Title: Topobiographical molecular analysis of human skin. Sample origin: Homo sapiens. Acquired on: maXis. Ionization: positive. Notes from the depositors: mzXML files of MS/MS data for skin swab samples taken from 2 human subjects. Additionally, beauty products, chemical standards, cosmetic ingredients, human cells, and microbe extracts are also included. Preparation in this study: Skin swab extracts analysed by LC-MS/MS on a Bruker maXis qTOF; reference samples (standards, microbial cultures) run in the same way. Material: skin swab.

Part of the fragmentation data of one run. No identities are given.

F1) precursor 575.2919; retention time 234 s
strong (>30%): 337.105 261.110
medium (5-30%): 338.113 179.001 262.110 358.087 365.139
weak (<5%): 188.112 223.141 431.167

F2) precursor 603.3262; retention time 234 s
strong (>30%): 365.138 366.138 261.108
medium (5-30%): 367.145 262.111 155.097 430.139
weak (<5%): 363.294 141.127 188.011

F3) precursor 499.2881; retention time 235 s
strong (>30%): 261.110
medium (5-30%): 262.113 337.108 111.085 167.071 259.090 320.129 465.287 169.052 468.716

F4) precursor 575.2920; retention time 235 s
strong (>30%): 337.105 365.136
medium (5-30%): 261.112 338.106 366.135 233.084 262.116 335.183 135.078 149.060

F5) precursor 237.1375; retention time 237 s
strong (>30%): 163.074 105.034
medium (5-30%): 220.135 122.841 164.079 74.960 181.097 175.068 219.152 120.002

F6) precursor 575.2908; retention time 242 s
strong (>30%): 337.105 261.110
medium (5-30%): 338.106 262.111 358.087 340.066 179.003 339.112 365.135 493.283

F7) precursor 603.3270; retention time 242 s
strong (>30%): 365.136 366.139
medium (5-30%): 261.109 262.116 367.135 365.199
weak (<5%): 105.036 125.055 179.005 259.126

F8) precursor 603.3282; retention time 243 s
strong (>30%): 365.136 366.141
medium (5-30%): 261.110 262.111 367.145 367.136 483.182 434.062
weak (<5%): 259.936 263.162

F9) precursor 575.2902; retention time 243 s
strong (>30%): 337.105 261.110
medium (5-30%): 338.110 340.073 358.078 262.113 460.176 277.063 179.000 153.032

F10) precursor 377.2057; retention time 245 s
strong (>30%): 258.101
medium (5-30%): 277.075 259.101 197.009 295.086 160.990 105.035
weak (<5%): 197.081 260.094 179.000

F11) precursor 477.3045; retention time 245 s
strong (>30%): 163.075 239.127 105.034
medium (5-30%): 117.091 164.076 240.129 106.039 475.265 459.257
weak (<5%): 443.268

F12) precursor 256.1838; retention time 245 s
strong (>30%): 163.075
medium (5-30%): 105.033 164.079 117.091 239.128
weak (<5%): 179.001 197.084 123.045 117.001 106.039

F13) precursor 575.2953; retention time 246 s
strong (>30%): 337.105 261.111
medium (5-30%): 338.106 358.082 365.139 262.113 261.191 337.167
weak (<5%): 336.834 477.430

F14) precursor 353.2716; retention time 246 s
strong (>30%): 351.216 233.117 200.120 185.100 119.084 287.113 223.168 225.112 167.149 317.218

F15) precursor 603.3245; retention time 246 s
strong (>30%): 365.135
medium (5-30%): 261.108 366.140 367.141 368.161 441.254 155.095
weak (<5%): 123.042 365.222 438.102

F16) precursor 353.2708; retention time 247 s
strong (>30%): 351.212
medium (5-30%): 125.096 279.101 155.110 233.093 344.135 110.976 212.820 311.914 151.002

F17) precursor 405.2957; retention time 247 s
strong (>30%): 387.238 245.139
medium (5-30%): 388.241 369.228 227.129 217.143 370.230 171.102 125.098 189.111

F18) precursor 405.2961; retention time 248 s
strong (>30%): 387.238 369.224
medium (5-30%): 245.137 217.143 388.240 227.125 171.103
weak (<5%): 246.145 247.123 385.226

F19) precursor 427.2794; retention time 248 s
strong (>30%): 425.240 99.045 348.772 313.229 312.213 154.976 261.095 313.131 101.063 133.084

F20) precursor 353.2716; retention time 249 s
strong (>30%): 351.213 351.134 331.058 231.057 310.102
medium (5-30%): 181.056 189.079 209.115 194.057 204.088

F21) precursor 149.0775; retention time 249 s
strong (>30%): 105.033
medium (5-30%): 106.040 85.058 107.051 113.053

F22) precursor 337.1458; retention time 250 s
strong (>30%): 335.178 183.101 91.056 225.100 284.847 149.982 232.083 128.117 147.116 230.076

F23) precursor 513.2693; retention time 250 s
strong (>30%): 261.109 275.088
medium (5-30%): 276.090 262.116 511.267 235.067 360.087 75.067 228.168 261.040

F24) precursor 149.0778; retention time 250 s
strong (>30%): 105.033
medium (5-30%): 138.043 106.038 102.081 139.002

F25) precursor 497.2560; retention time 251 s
strong (>30%): 261.110
medium (5-30%): 262.113 259.096
weak (<5%): 337.109 495.249 131.084 142.085 291.065 147.116 373.195

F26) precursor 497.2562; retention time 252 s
strong (>30%): 261.109
medium (5-30%): 262.113 259.095
weak (<5%): 437.177 443.312 120.004 346.148 138.096 219.176 337.110

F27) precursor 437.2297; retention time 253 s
strong (>30%): 377.157
medium (5-30%): 317.134 235.131 401.217 435.275 378.158 201.111 435.231 175.114 295.157

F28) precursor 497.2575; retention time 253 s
strong (>30%): 261.109
medium (5-30%): 259.094 262.114 437.177 260.099 337.109 438.189 115.055
weak (<5%): 479.328 145.056

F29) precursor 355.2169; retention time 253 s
strong (>30%): 235.132
medium (5-30%): 175.111 236.137 103.052 105.073 128.061 229.150 131.050 293.083 311.184

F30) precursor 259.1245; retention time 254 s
strong (>30%): 163.073 164.079 217.083 257.253 137.059 226.145 112.112 163.158 121.067
medium (5-30%): 103.076

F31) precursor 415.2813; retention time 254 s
strong (>30%): 227.128 125.097 397.218 207.134 379.240 189.111 119.091 171.100
medium (5-30%): 133.100 275.182

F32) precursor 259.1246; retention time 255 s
strong (>30%): 164.078 179.002 170.118 137.075 163.070 257.260 139.042 111.045 115.068 225.100

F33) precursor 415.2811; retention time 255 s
strong (>30%): 379.234 200.136 155.105 171.100 261.113 199.139 179.996 331.234 134.104 125.091

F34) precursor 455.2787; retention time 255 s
strong (>30%): 261.113 453.279 86.965 416.062 452.262 239.123 233.059 206.195 119.091 137.063

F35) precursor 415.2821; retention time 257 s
strong (>30%): 227.128 171.102 125.096 189.114
medium (5-30%): 397.219 235.127 133.101 91.054 379.242 399.248

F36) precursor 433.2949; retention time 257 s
strong (>30%): 415.234 227.128 245.137 397.222
medium (5-30%): 416.238 171.102 398.224 125.096 246.144 228.131

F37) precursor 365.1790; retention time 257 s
strong (>30%): 213.093 249.082 221.875 246.032 134.086 236.098 157.125 169.016 149.055 171.108

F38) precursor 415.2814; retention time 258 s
strong (>30%): 227.127 171.101 235.134 199.133 397.226 125.095
medium (5-30%): 189.111 172.107 380.251 261.101

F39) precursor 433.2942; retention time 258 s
strong (>30%): 415.232 227.127 397.222 245.138
medium (5-30%): 416.235 228.131 189.112 246.142 171.101
weak (<5%): 107.084

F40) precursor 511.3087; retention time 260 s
strong (>30%): 363.203 237.098 201.081
medium (5-30%): 345.193 219.087 183.068 327.185 489.308 471.294 367.180

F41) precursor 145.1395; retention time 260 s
strong (>30%): 103.077 117.091 109.102 127.112 115.076
medium (5-30%): 110.104 118.097 104.009 115.006 104.079

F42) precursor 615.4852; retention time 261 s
strong (>30%): 489.310 363.206 237.101 319.131 345.195 183.070 201.079 364.209 327.186 320.137

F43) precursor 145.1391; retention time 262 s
strong (>30%): 117.091 103.075 109.102 115.074 104.005 97.101
medium (5-30%): 127.110 99.080 97.062 104.081

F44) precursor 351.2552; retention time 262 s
strong (>30%): 349.199 179.000 244.084 98.068 251.082 329.208 123.078 166.095 331.202 115.055

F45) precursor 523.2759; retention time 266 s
strong (>30%): 521.314 520.343 521.343 498.482 222.159 239.133 395.167 463.185 521.262 265.085

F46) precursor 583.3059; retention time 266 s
strong (>30%): 581.335 143.086 129.070 410.203 506.154 324.187 128.066 329.103 502.979 234.056

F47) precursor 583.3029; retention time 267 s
strong (>30%): 345.175 267.157 581.363 581.299 143.084 115.055 263.107 523.219 446.322 147.082

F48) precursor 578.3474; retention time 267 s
strong (>30%): 337.103 441.212 261.108 338.106
medium (5-30%): 201.126 261.147 381.187 442.215 365.136 262.111

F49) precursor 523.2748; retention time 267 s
strong (>30%): 521.356 293.188 498.492 523.281 105.037 521.276 503.333 298.988 283.105 301.693

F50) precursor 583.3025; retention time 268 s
strong (>30%): 143.084 201.127 581.325 581.360 349.203 337.113 267.156 581.262 128.062 141.080

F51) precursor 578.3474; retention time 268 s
strong (>30%): 337.105 261.111 338.104
medium (5-30%): 201.131 365.143 441.217 261.146 339.113 381.186 442.211

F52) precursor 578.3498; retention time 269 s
strong (>30%): 337.104 261.110
medium (5-30%): 338.108 441.213 201.126 365.133 381.187 366.140 159.118 501.234

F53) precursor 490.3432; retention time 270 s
strong (>30%): 365.199
medium (5-30%): 366.201 227.128 261.108 147.046 469.241 145.068 245.137 367.214 470.247

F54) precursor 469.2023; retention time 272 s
strong (>30%): 261.109 233.078 262.114 419.281 105.033 453.252 136.938 319.052 433.252
medium (5-30%): 93.069

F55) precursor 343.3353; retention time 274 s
strong (>30%): 240.232 163.076 105.033
medium (5-30%): 241.233 341.135 341.264 307.191
weak (<5%): 267.063 187.118 279.194

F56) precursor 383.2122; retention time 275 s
strong (>30%): 323.149
medium (5-30%): 133.100 241.148 173.098 225.124 124.999 381.231 121.100 112.987 251.079

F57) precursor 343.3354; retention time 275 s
strong (>30%): 163.076 105.035
medium (5-30%): 240.235 164.077 167.106 241.228 135.043 225.177 309.197 155.106

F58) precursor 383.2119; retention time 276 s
strong (>30%): 323.147 381.191 381.131 381.233 263.127 121.103 297.152 197.116 323.070 77.087

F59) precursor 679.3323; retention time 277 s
strong (>30%): 365.136 337.105
medium (5-30%): 366.140 338.105 335.182 157.097 677.406 307.161 135.124 675.364

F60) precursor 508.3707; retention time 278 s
strong (>30%): 273.169 473.274 401.218
medium (5-30%): 474.277 274.172 491.289 402.217 265.120 111.045 129.053
